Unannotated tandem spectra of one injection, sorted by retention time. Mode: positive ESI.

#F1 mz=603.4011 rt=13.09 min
ions:
  163.1570: 8
  265.2687: 21
  269.1630: 8
  306.8317: 6
  319.1915: 12
  341.2012: 11
  505.4195: 8
  545.4191: 100
  585.4295: 29
  586.8539: 9

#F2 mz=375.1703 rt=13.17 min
ions:
  239.2365: 1
  263.0463: 48
  319.1088: 100
  375.1712: 56

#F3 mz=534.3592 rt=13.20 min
ions:
  432.2398: 8
  433.2502: 19
  488.3549: 22
  489.3214: 100

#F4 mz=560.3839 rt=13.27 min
ions:
  266.1147: 15
  403.3327: 11
  404.3332: 11
  488.2473: 16
  515.3275: 34
  516.4276: 45
  525.5643: 9
  543.6146: 100
  544.5453: 13
  545.2165: 8

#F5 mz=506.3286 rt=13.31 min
ions:
  284.0638: 9
  293.2036: 14
  343.1065: 19
  344.0748: 15
  363.3390: 10
  449.9646: 15
  462.4410: 15
  463.4104: 9
  488.2256: 10
  489.4406: 100

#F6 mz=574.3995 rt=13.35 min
ions:
  389.4162: 31
  487.3719: 100
  489.0768: 18
  516.6100: 19
  528.8691: 20
  529.5342: 92
  538.3556: 20
  556.3038: 62
  557.4360: 62
  574.3931: 65

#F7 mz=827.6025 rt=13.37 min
ions:
  214.0013: 42
  341.3331: 100
  531.3807: 80
  532.3002: 77
  642.6597: 61
  740.5677: 75
  743.3126: 63
  769.5073: 48
  809.7983: 73
  810.6815: 51

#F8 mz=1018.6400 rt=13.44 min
ions:
  491.4488: 13
  531.2889: 72
  532.3320: 100
  597.5713: 7
  634.5314: 6
  643.2042: 6
  691.2250: 15
  711.8309: 6
  931.3713: 9
  975.3265: 9

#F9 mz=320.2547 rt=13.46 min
ions:
  263.0461: 19
  264.0495: 63
  302.2470: 2
  320.2547: 100

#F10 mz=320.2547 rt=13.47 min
ions:
  263.0108: 36
  264.0424: 100

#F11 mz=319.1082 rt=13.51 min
ions:
  262.9955: 100
  264.0459: 1

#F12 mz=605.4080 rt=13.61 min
ions:
  149.0553: 13
  247.2542: 22
  265.2715: 100
  267.3120: 45
  321.2807: 23
  545.6689: 14
  546.3298: 14
  547.4161: 66
  587.4609: 32
  596.5153: 9

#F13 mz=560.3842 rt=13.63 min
ions:
  298.3067: 22
  403.1937: 33
  430.4766: 39
  455.3209: 19
  487.3591: 65
  490.9815: 38
  515.4616: 100
  518.5913: 23
  542.3809: 71
  543.5969: 78

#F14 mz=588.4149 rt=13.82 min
ions:
  487.3986: 14
  525.3611: 15
  528.3467: 21
  531.3519: 48
  543.2553: 45
  548.2213: 16
  569.2546: 16
  570.5130: 100
  571.4357: 39
  576.9096: 14

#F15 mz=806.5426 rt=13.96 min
ions:
  605.6693: 17
  621.6306: 34
  690.7230: 17
  701.7877: 22
  719.5244: 100
  721.1869: 17
  762.0709: 40
  763.2434: 17
  788.6544: 51
  789.6831: 21

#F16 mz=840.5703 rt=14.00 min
ions:
  208.0254: 4
  341.3237: 3
  573.1960: 3
  633.6481: 5
  655.6000: 100
  742.7410: 18
  753.5328: 13
  755.3157: 3
  795.7078: 3
  822.5299: 3

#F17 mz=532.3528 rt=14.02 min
ions:
  242.2013: 1
  319.1096: 2
  320.1143: 2
  375.1706: 56
  376.1740: 100
  413.8476: 1
  431.2333: 23
  432.2368: 91
  487.2999: 2
  488.2993: 39

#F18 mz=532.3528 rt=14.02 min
ions:
  431.3870: 7
  432.2555: 19
  487.3181: 14
  488.3188: 100
  489.1233: 1

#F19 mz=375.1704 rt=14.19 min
ions:
  263.0462: 49
  319.1087: 100
  375.1711: 54

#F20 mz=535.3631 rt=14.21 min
ions:
  375.1610: 7
  376.1752: 32
  377.1772: 100
  378.1797: 95
  432.2347: 8
  433.2401: 61
  434.2423: 100
  489.3053: 9
  490.3050: 56
  535.3622: 14

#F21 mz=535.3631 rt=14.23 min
ions:
  432.2616: 2
  433.2481: 10
  434.2342: 15
  489.2957: 26
  490.2979: 100
  491.2353: 2
  517.2918: 1

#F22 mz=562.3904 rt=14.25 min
ions:
  389.3665: 44
  407.3898: 100
  449.2980: 40
  476.9684: 60
  477.9895: 50
  499.1816: 94
  517.3261: 59
  532.2081: 42
  534.3714: 62
  544.5308: 89

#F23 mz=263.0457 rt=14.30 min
ions:
  135.0967: 4
  137.1729: 3
  149.0889: 4
  161.1048: 8
  165.1071: 5
  179.2077: 13
  183.0768: 3
  205.2595: 6
  217.0876: 3
  245.2808: 100

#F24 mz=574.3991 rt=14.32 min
ions:
  389.2770: 30
  403.2977: 12
  431.2550: 6
  433.3436: 6
  487.3164: 37
  515.3182: 5
  529.4538: 100
  531.4668: 6
  542.6395: 5
  556.4858: 23

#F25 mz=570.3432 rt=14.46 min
ions:
  104.1067: 3
  106.0497: 4
  124.9997: 2
  184.0729: 100
  185.0765: 34
  186.0773: 18
  227.1996: 2
  385.2725: 3
  552.3328: 1

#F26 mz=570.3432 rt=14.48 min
ions:
  184.0339: 94
  185.0143: 26
  186.0745: 14
  385.2661: 23
  485.2516: 6
  509.2739: 17
  513.2600: 5
  514.2911: 5
  551.4139: 40
  552.3712: 100

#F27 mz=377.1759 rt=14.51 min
ions:
  117.0695: 5
  240.2674: 1
  263.0460: 7
  264.0493: 24
  265.0515: 29
  294.1029: 1
  319.1082: 3
  320.1119: 36
  321.1146: 100
  377.1773: 85

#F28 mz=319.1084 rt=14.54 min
ions:
  263.0463: 100
  319.1089: 37

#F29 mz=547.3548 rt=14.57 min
ions:
  104.1066: 4
  124.9994: 3
  133.0853: 3
  165.0905: 3
  184.0729: 100
  185.0765: 50
  186.0772: 53
  187.0808: 10
  292.2328: 3
  376.1679: 3

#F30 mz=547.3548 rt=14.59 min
ions:
  184.0954: 47
  185.0630: 33
  185.9905: 46
  417.4134: 13
  487.2796: 34
  488.3188: 14
  502.4301: 20
  505.3500: 45
  529.5577: 100
  530.4313: 80

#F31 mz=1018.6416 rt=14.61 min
ions:
  270.1735: 19
  511.8562: 21
  531.3842: 100
  532.4703: 38
  871.5990: 24
  878.8208: 25
  931.5331: 44
  932.6182: 16
  933.4896: 19
  1000.5638: 75

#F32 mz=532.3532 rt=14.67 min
ions:
  319.1090: 4
  375.1714: 100
  431.2339: 80
  487.2964: 28
  532.3540: 6

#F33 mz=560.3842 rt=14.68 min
ions:
  184.0346: 21
  487.3136: 26
  497.3550: 27
  497.9943: 12
  502.2888: 13
  515.2535: 27
  524.7965: 18
  542.2521: 100
  543.2568: 57
  551.0202: 18

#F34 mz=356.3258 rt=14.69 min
ions:
  255.1713: 6
  296.3615: 5
  298.3126: 6
  311.1716: 16
  312.1209: 5
  320.3092: 100
  325.2468: 5
  328.3288: 5
  338.2480: 9
  340.8814: 6

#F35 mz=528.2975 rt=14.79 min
ions:
  186.0471: 12
  316.1532: 7
  349.3222: 15
  385.2005: 14
  387.2625: 41
  430.7024: 16
  464.2080: 12
  469.3780: 7
  499.9452: 9
  510.4783: 100

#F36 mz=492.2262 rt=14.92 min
ions:
  201.0015: 11
  435.3879: 10
  436.6992: 24
  447.2020: 100
  475.9998: 49

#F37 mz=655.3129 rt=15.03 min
ions:
  181.0256: 8
  283.1087: 10
  313.1195: 28
  369.1818: 46
  487.1277: 12
  509.2043: 5
  543.1896: 100
  570.2556: 25
  599.2526: 100
  655.3149: 31

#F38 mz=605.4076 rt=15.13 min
ions:
  265.2481: 35
  267.3081: 16
  311.2775: 6
  321.3145: 13
  543.4310: 13
  544.2206: 27
  547.1675: 100
  549.4310: 7
  569.4879: 6
  587.5582: 29

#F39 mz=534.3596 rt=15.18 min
ions:
  319.1075: 4
  320.1125: 11
  321.1147: 12
  375.1704: 20
  376.1741: 79
  377.1770: 100
  417.4913: 2
  432.2367: 14
  433.2392: 29
  489.3048: 4

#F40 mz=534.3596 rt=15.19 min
ions:
  431.3078: 1
  432.2780: 8
  433.2363: 17
  488.3933: 16
  489.3115: 100
  490.1271: 1

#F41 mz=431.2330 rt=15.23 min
ions:
  209.0412: 2
  318.9018: 11
  320.9504: 17
  375.1409: 100

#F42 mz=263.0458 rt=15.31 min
ions:
  123.1063: 5
  127.1359: 3
  147.0875: 8
  149.1641: 12
  151.1255: 5
  163.2139: 10
  165.1470: 7
  189.1537: 7
  205.1797: 3
  245.2440: 100

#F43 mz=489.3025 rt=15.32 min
ions:
  264.0485: 2
  319.1059: 5
  320.1125: 14
  321.1148: 13
  375.1699: 12
  376.1745: 58
  377.1773: 100
  431.2193: 3
  432.2409: 3
  433.2397: 13

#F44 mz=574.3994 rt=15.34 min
ions:
  291.1783: 8
  389.2485: 56
  403.3052: 6
  431.3610: 10
  433.3147: 4
  469.4376: 11
  487.2389: 51
  529.5049: 100
  539.4429: 4
  556.2495: 23

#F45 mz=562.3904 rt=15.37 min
ions:
  207.1714: 28
  415.4035: 26
  435.4403: 34
  451.1997: 88
  452.2892: 58
  487.2102: 38
  501.3434: 30
  511.8554: 60
  544.3918: 100
  545.6332: 81

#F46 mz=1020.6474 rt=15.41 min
ions:
  425.7615: 55
  532.4415: 89
  533.4716: 46
  803.4758: 54
  851.6510: 100
  868.6431: 72
  947.0879: 69
  975.4615: 52
  985.8938: 77
  1001.6384: 71

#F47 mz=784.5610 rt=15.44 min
ions:
  298.2522: 53
  641.5155: 7
  686.6249: 10
  697.5726: 8
  723.4766: 9
  728.6821: 100
  739.5146: 14
  748.4907: 9
  766.5471: 64
  767.6548: 17

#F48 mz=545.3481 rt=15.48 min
ions:
  104.1068: 56
  105.1099: 9
  147.9219: 2
  184.0728: 100
  185.0762: 16
  374.1421: 3
  375.1535: 5
  431.2238: 4
  527.3326: 5
  545.3402: 6

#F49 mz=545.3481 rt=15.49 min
ions:
  184.0435: 39
  185.0588: 3
  526.4444: 100
  527.3680: 61

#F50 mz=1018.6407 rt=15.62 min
ions:
  271.2509: 55
  531.4309: 75
  532.4766: 95
  652.3774: 33
  957.5284: 46
  970.6526: 65
  983.4701: 40
  1000.7606: 100
  1001.8499: 36
  1018.6418: 73

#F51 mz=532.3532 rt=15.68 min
ions:
  319.1082: 4
  375.1710: 100
  431.2336: 77
  487.2961: 29
  532.3526: 5

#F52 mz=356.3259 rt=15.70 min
ions:
  171.0398: 4
  268.1162: 4
  269.1973: 4
  293.2534: 5
  300.2273: 4
  303.1389: 6
  311.3192: 5
  314.1266: 4
  320.2481: 100
  338.2971: 22

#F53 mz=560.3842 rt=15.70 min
ions:
  481.3190: 3
  497.4188: 15
  499.1909: 5
  501.7185: 16
  502.3354: 100
  515.4061: 16
  524.2399: 3
  541.7509: 8
  542.4691: 8
  543.3724: 11

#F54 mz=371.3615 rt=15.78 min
ions:
  129.1227: 23
  147.0319: 17
  241.1300: 41
  259.2104: 83
  295.0850: 16
  325.2229: 12
  326.2120: 96
  329.0774: 32
  353.2624: 41
  355.0047: 100

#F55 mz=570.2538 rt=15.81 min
ions:
  124.9369: 2
  133.0856: 1
  167.9792: 26
  184.0728: 34
  185.9896: 4
  373.2106: 1
  385.2726: 1
  509.2026: 100
  527.2125: 5
  570.2547: 41

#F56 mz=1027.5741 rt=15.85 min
ions:
  193.8808: 41
  195.9442: 41
  234.1330: 44
  291.8098: 45
  361.2724: 100
  385.2723: 59
  390.4005: 42
  425.9774: 49
  893.0993: 44
  916.6243: 42

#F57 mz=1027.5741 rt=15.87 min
ions:
  361.3901: 8
  502.2822: 40
  508.4297: 15
  526.3074: 100
  687.3553: 6
  942.0725: 8
  942.6931: 6
  1000.7830: 5
  1009.6544: 19
  1010.6873: 10

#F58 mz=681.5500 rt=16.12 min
ions:
  195.0540: 41
  277.1835: 29
  278.2433: 29
  282.2435: 95
  294.2642: 100
  353.2993: 31
  487.5204: 32
  581.5775: 41
  605.5667: 74
  623.4689: 88

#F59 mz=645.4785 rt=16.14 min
ions:
  316.2148: 13
  318.2048: 22
  334.2266: 37
  350.2642: 22
  459.3891: 16
  474.3920: 13
  489.4213: 50
  545.4340: 100
  627.5149: 14
  628.4904: 31

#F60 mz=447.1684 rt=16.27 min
ions:
  141.0793: 7
  215.1911: 11
  223.0989: 12
  259.0141: 19
  279.1492: 25
  289.2042: 15
  335.0762: 62
  391.1503: 100
  429.4707: 7
  431.1436: 8

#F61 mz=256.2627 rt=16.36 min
ions:
  100.0788: 12
  142.0807: 10
  172.1921: 21
  192.0945: 11
  195.1380: 10
  196.0957: 24
  212.0796: 10
  221.2040: 10
  238.1900: 100
  239.1451: 38

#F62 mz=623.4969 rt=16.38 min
ions:
  294.2848: 16
  313.2107: 11
  496.4129: 23
  560.4226: 13
  563.4958: 11
  567.3010: 100
  569.6131: 10
  587.5980: 15
  605.4816: 50
  606.5693: 13

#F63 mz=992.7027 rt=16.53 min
ions:
  261.0765: 10
  291.1689: 11
  319.1834: 10
  349.2999: 14
  581.5062: 10
  905.5966: 10
  907.6749: 22
  947.6953: 11
  974.1859: 12
  975.6428: 100

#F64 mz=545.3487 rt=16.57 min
ions:
  104.1070: 27
  109.0330: 5
  128.9536: 5
  147.0538: 4
  184.0727: 100
  185.0765: 26
  250.1388: 10
  318.2394: 20
  496.5508: 5
  540.3101: 5

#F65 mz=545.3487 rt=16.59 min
ions:
  184.1385: 32
  318.3298: 32
  447.3928: 17
  460.2434: 9
  485.3533: 98
  487.4395: 17
  499.5750: 14
  500.4927: 22
  527.4624: 100
  528.3338: 12

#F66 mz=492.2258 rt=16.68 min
ions:
  195.0386: 3
  320.2885: 3
  429.3319: 6
  434.1725: 4
  447.1517: 100
  457.4761: 4
  470.9608: 3
  473.4402: 7
  474.3162: 22
  475.2918: 9

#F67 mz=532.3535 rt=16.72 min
ions:
  319.1085: 4
  375.1711: 100
  431.2337: 81
  487.2961: 29
  532.3547: 5

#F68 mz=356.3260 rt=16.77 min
ions:
  213.1090: 13
  259.1100: 17
  269.0392: 15
  271.0137: 40
  295.3235: 15
  311.3617: 65
  320.2936: 16
  321.2632: 22
  338.2643: 100
  339.2869: 47

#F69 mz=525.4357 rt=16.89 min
ions:
  152.0751: 2
  170.0503: 21
  188.0291: 66
  280.2384: 15
  449.5276: 1
  464.1026: 1
  465.5511: 1
  467.3521: 100
  482.2666: 1
  507.2546: 3

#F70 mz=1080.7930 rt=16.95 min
ions:
  233.0728: 8
  523.4656: 10
  581.3864: 16
  697.5280: 10
  755.7629: 9
  1021.7983: 7
  1036.9263: 7
  1062.0839: 17
  1063.0002: 21
  1063.9004: 100

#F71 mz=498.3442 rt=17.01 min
ions:
  104.1068: 6
  105.1101: 2
  124.9997: 1
  184.0730: 100
  185.0767: 39
  186.0774: 31
  480.3348: 3
  498.3387: 2

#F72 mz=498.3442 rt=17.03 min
ions:
  184.0105: 70
  185.0032: 32
  186.0319: 20
  453.2609: 1
  478.2569: 5
  479.5154: 3
  480.3668: 100
  482.3058: 1

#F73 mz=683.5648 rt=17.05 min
ions:
  198.1958: 61
  228.1712: 36
  269.2342: 34
  280.2776: 72
  294.2321: 91
  296.3209: 40
  354.3860: 51
  386.3413: 34
  607.6063: 71
  625.5968: 100

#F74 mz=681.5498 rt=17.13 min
ions:
  276.2018: 33
  282.1875: 61
  294.2002: 100
  352.2842: 25
  353.3332: 20
  487.5320: 20
  519.4088: 30
  525.5174: 29
  605.4955: 28
  623.5528: 58

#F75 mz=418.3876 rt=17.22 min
ions:
  124.9995: 1
  163.0155: 1
  232.2280: 1
  418.3882: 100

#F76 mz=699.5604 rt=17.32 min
ions:
  171.9663: 23
  292.2275: 34
  293.2285: 18
  294.3067: 19
  296.2692: 16
  601.6357: 37
  623.5964: 14
  641.5030: 100
  654.2361: 25
  681.4643: 29

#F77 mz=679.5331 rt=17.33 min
ions:
  115.0749: 5
  133.0854: 12
  184.0732: 28
  194.1145: 100
  206.1149: 9
  220.1302: 45
  236.1058: 7
  318.2421: 5
  441.9444: 5
  518.3472: 4

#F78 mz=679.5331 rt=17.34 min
ions:
  282.1627: 10
  292.3002: 22
  294.2247: 10
  382.2616: 14
  485.4863: 11
  579.4572: 13
  585.8054: 10
  621.3894: 100
  661.8434: 40
  662.5493: 17

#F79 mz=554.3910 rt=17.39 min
ions:
  327.2793: 5
  413.3348: 34
  469.3349: 6
  491.3593: 9
  494.5605: 7
  496.3384: 23
  508.5720: 6
  509.4497: 100
  536.3721: 14
  537.3698: 15

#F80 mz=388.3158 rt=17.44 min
ions:
  163.0291: 5
  264.9931: 4
  267.1764: 4
  283.2243: 4
  311.2772: 3
  317.3604: 4
  343.2573: 100
  346.0501: 4
  370.3605: 12
  371.2393: 27

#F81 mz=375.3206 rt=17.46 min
ions:
  107.1052: 18
  135.0459: 36
  153.1313: 26
  155.1452: 25
  170.1070: 14
  172.0714: 43
  188.0829: 93
  216.2073: 14
  217.2090: 20
  319.1114: 100

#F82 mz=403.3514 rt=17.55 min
ions:
  119.0851: 12
  128.9536: 6
  139.0811: 5
  166.8143: 5
  178.2090: 5
  190.2314: 5
  240.2402: 7
  283.2613: 30
  284.2661: 100

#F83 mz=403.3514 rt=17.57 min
ions:
  273.1718: 12
  283.2923: 43
  284.3414: 100
  318.0154: 12
  329.2396: 74
  340.1036: 12
  343.0990: 20
  358.3099: 32
  367.3866: 16
  385.2511: 62

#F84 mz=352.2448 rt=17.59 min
ions:
  165.1346: 41
  183.9673: 27
  192.1952: 37
  193.0950: 48
  194.1386: 88
  209.2406: 42
  212.1277: 64
  306.3185: 27
  334.2621: 100
  335.3435: 85

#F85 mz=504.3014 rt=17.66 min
ions:
  329.2756: 1
  357.3206: 1
  363.2975: 100
  371.3309: 2
  399.4152: 2
  441.3790: 7
  459.4063: 7
  461.3327: 1
  486.3917: 12
  487.3421: 60

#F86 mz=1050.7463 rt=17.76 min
ions:
  231.1438: 10
  233.0782: 21
  407.3450: 18
  449.2440: 13
  483.3342: 12
  697.4406: 20
  895.8185: 11
  965.5696: 13
  991.9639: 11
  1033.7324: 100

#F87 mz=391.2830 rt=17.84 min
ions:
  148.9591: 27
  177.1087: 52
  201.1225: 39
  207.1024: 31
  218.0372: 70
  279.3299: 56
  333.3962: 49
  345.1780: 51
  346.2176: 84
  373.2377: 100

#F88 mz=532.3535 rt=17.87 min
ions:
  375.1580: 1
  431.2641: 22
  487.3254: 100

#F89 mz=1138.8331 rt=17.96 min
ions:
  290.9494: 15
  367.3270: 14
  435.7566: 11
  523.3647: 10
  554.1326: 9
  1048.9657: 12
  1049.8210: 17
  1110.7644: 12
  1121.3004: 60
  1122.0291: 100

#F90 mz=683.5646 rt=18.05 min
ions:
  198.1427: 47
  228.1263: 26
  256.1750: 42
  280.2208: 78
  294.1946: 90
  296.3347: 30
  354.3501: 49
  386.2537: 42
  607.5303: 68
  625.6006: 100

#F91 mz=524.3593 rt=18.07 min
ions:
  104.1069: 5
  105.1101: 1
  124.9996: 2
  184.0730: 100
  185.0767: 34
  186.0774: 24
  506.3494: 2
  524.3618: 1

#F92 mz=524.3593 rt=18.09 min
ions:
  124.9719: 1
  184.0132: 64
  185.0031: 29
  186.0170: 20
  504.4626: 3
  506.4127: 100
  507.5307: 2

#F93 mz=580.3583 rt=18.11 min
ions:
  124.9007: 1
  184.0219: 100
  439.3829: 5
  477.2810: 4
  522.4432: 12
  550.3478: 2
  562.3524: 5
  563.2731: 3
  571.2374: 19
  572.1022: 5

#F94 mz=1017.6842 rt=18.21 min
ions:
  478.3567: 18
  496.3546: 100
  497.2211: 4
  504.4265: 10
  510.4380: 7
  521.6044: 3
  522.3703: 100
  536.4373: 5
  625.4616: 48
  679.3881: 9

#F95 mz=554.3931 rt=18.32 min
ions:
  327.2664: 1
  340.3626: 1
  413.2974: 100
  414.1873: 1
  496.3591: 28
  509.4496: 5
  536.3608: 11
  537.4275: 4

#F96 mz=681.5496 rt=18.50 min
ions:
  292.2360: 29
  294.1768: 13
  308.2206: 6
  310.3275: 10
  505.4945: 5
  540.5386: 6
  561.7228: 5
  605.5661: 15
  623.5591: 100
  663.4183: 9

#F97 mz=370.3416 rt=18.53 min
ions:
  106.0865: 3
  110.0847: 1
  116.9677: 50
  118.9834: 4
  128.9527: 3
  195.0355: 100
  268.9490: 6
  310.9940: 3
  311.2951: 3
  328.0804: 11

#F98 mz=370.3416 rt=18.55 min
ions:
  282.2607: 15
  310.1401: 22
  311.3102: 29
  314.3152: 16
  325.3018: 73
  327.2367: 14
  328.1980: 22
  329.0941: 22
  352.1953: 69
  353.2296: 100

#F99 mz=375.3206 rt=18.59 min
ions:
  125.0586: 13
  135.0553: 12
  142.0854: 31
  155.1003: 34
  171.0733: 17
  172.0973: 82
  173.1250: 15
  188.0925: 100
  216.1396: 38
  217.1619: 31

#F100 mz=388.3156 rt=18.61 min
ions:
  152.0288: 9
  201.2157: 13
  229.0490: 10
  268.3301: 19
  302.9709: 8
  311.3191: 7
  325.2814: 32
  343.3075: 52
  370.3908: 21
  371.3705: 100

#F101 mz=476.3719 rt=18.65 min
ions:
  333.2290: 2
  415.2140: 100
  416.2291: 4
  417.3804: 6
  420.3160: 2
  433.2221: 80
  434.2671: 3
  458.2748: 20
  459.3311: 3
  476.3724: 82

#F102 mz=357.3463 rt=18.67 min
ions:
  154.1847: 74
  209.1765: 33
  221.9894: 59
  245.2755: 25
  274.2196: 74
  282.3218: 46
  298.3553: 25
  298.9557: 36
  302.2134: 28
  340.2708: 100

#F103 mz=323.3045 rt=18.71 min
ions:
  210.9091: 14
  225.0952: 24
  261.2444: 13
  277.2697: 14
  278.2097: 100
  280.9372: 21
  287.2187: 26
  295.1382: 16
  305.2181: 90
  306.3671: 14

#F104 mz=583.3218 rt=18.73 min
ions:
  128.9536: 3
  155.0098: 23
  167.9793: 16
  170.1529: 3
  172.0965: 3
  184.0730: 4
  314.2750: 6
  341.3029: 7
  437.2029: 54
  498.2558: 100

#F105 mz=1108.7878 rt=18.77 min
ions:
  377.2756: 15
  407.3575: 27
  593.1277: 21
  852.5646: 14
  1015.5873: 13
  1021.6149: 24
  1029.4972: 12
  1088.9907: 14
  1091.8627: 100
  1092.7843: 22

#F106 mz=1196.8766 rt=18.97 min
ions:
  291.1379: 22
  331.3635: 10
  349.3022: 12
  523.3204: 13
  640.6288: 9
  697.5210: 23
  715.7120: 13
  755.4199: 10
  1178.7434: 13
  1179.9198: 100

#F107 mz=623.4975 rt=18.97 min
ions:
  184.0728: 100
  185.0762: 21
  203.0517: 8
  265.0075: 21
  283.0182: 54
  341.3036: 29
  443.2523: 53
  461.2618: 11
  605.3068: 8
  623.5000: 14

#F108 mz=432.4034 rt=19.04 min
ions:
  208.8773: 11
  210.9313: 8
  318.8508: 16
  320.9112: 100
  321.9121: 10
  322.9214: 70
  376.9881: 13
  387.2638: 4
  414.3314: 9
  415.2266: 15

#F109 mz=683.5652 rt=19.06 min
ions:
  198.0987: 33
  210.1125: 24
  228.0935: 20
  280.2238: 46
  294.2601: 84
  296.2108: 20
  354.2958: 36
  607.6252: 29
  624.6987: 22
  625.5349: 100

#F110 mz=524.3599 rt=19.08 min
ions:
  167.8978: 2
  183.9908: 13
  184.9697: 6
  186.0435: 6
  463.3004: 11
  504.4843: 3
  505.3474: 1
  506.3931: 100
  507.1436: 3

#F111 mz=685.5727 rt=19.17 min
ions:
  296.2018: 22
  342.0754: 18
  356.1906: 29
  429.1487: 73
  430.1299: 100
  609.6287: 28
  626.6153: 22
  627.6745: 37
  640.4528: 16
  667.5424: 28

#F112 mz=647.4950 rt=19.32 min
ions:
  184.0729: 41
  194.1146: 18
  206.1146: 77
  220.1302: 84
  250.1408: 100
  280.1512: 63
  318.2395: 22
  320.2555: 24
  350.2294: 30
  647.4948: 64

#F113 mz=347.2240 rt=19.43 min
ions:
  142.0814: 2
  170.0333: 11
  204.0666: 1
  206.0268: 34
  208.1959: 3
  264.1040: 46
  330.1532: 100
  330.8894: 2

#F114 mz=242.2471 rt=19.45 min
ions:
  123.0027: 19
  145.9936: 25
  169.0765: 28
  178.8647: 19
  186.1781: 32
  188.1745: 19
  197.1944: 41
  224.2817: 67
  225.1530: 100
  226.9163: 25

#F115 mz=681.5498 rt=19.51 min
ions:
  209.9916: 4
  280.1186: 5
  292.2590: 20
  310.3282: 14
  344.2959: 5
  540.4640: 6
  605.1362: 4
  623.4329: 100
  663.4227: 16
  672.6660: 6

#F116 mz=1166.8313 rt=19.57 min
ions:
  289.7947: 22
  291.2552: 20
  544.4554: 36
  899.2141: 20
  986.7013: 55
  987.8151: 39
  1148.8756: 60
  1149.9009: 100
  1150.5033: 31
  1161.7872: 57

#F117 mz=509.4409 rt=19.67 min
ions:
  155.0100: 100
  159.0792: 34
  184.0732: 25
  195.0025: 21
  223.0513: 72
  241.0606: 27
  321.0289: 43
  389.3046: 28
  397.0600: 25
  453.1144: 32

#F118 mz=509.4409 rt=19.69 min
ions:
  228.1223: 5
  230.1292: 100
  368.2629: 8
  421.3445: 7
  422.3330: 35
  433.4539: 23
  449.2816: 5
  451.3339: 20
  453.1279: 85
  491.3795: 27

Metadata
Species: Mus musculus
MS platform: LTQ Orbitrap Velos
Time: 6 days
Treatment: West Nile virus E218A mutant
Strain: C57BL/6J
Material: brain cortex
Extract: MPLEx chloroform/methanol, lipid phase
Method: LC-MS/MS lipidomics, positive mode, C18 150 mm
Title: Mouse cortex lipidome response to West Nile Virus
